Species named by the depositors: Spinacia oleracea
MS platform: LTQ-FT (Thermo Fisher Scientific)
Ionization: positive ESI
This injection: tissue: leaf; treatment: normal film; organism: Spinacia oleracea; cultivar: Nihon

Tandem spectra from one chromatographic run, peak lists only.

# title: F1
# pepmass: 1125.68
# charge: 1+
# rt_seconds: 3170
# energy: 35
m/z Abund
1066.51 9999
1067.58 7206
1106.56 2236
1107.58 2019
995.56 712
996.54 610
1039.64 514
1038.65 463
864.49 344
1097.61 315
1096.54 300
1068.70 249

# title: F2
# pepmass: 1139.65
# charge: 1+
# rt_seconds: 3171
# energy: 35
m/z Abund
1081.46 9999
1121.48 3767
1082.49 817
1053.46 513
1010.40 335
1122.59 306
1111.56 252

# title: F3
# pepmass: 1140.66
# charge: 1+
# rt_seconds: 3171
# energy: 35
m/z Abund
1082.51 9999
1081.52 6713
1122.52 3952
1121.52 2309
1011.47 571
1083.61 514
1054.52 399
1010.40 307
1053.51 286
1112.53 278
1111.64 214

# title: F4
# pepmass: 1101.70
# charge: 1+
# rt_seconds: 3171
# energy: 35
m/z Abund
665.26 9999
647.30 3386
1083.57 2851
485.28 2132
1043.36 1625
607.18 1244
970.64 779
891.42 717
496.44 632
339.20 566
486.35 564
504.08 561
372.38 439
988.37 417

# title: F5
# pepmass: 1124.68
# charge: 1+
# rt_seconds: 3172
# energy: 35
m/z Abund
1066.52 9999
1065.49 2514
1106.60 2420
995.52 868
1067.47 765
1105.66 644
1038.52 562
1096.65 378
864.49 319
994.48 254

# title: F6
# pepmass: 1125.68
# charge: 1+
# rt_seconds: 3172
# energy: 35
m/z Abund
1067.55 9999
1066.58 3923
1107.54 2834
996.55 793
1106.49 734
1039.51 642
1068.66 444
995.56 376
1065.67 334
865.48 323
1097.64 255
1038.51 216

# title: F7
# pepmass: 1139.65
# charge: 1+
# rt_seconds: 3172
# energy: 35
m/z Abund
1081.46 9999
1121.51 3789
1082.52 878
1010.43 491
1053.47 384
1122.65 334
1111.55 266

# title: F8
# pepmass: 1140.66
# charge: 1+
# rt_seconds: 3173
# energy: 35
m/z Abund
1082.52 9999
1081.51 6645
1122.52 4553
1121.52 2170
1011.56 634
1083.58 530
1010.53 371
1112.63 368
1053.75 360
1054.60 360
1123.57 277
880.40 227

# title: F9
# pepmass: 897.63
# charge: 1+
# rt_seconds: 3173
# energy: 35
m/z Abund
879.51 9999
599.46 3623
597.37 3230
601.50 2766
598.48 2326
880.62 1982
861.54 1659
600.63 1080
862.38 657
602.41 629
317.31 402
617.53 393
615.35 372
261.32 323

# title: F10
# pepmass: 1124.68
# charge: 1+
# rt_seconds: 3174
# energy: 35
m/z Abund
1066.51 9999
1065.53 7299
1106.53 2827
1105.58 1694
995.54 817
1067.50 749
994.54 741
1038.53 738
1037.48 444
863.36 413
1096.66 367
864.42 268
1062.59 225
898.41 223

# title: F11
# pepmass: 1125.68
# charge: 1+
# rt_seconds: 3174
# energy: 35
m/z Abund
1067.55 9999
1066.57 3095
1107.57 2313
1106.77 781
1039.57 735
996.60 690
1068.59 534
1097.43 425
995.63 401
865.42 271
1065.48 254
864.36 251

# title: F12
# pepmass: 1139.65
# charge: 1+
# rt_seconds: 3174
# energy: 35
m/z Abund
1081.54 9999
1121.49 3767
1082.57 734
1053.47 496
1010.50 424
1122.55 285
1111.50 272
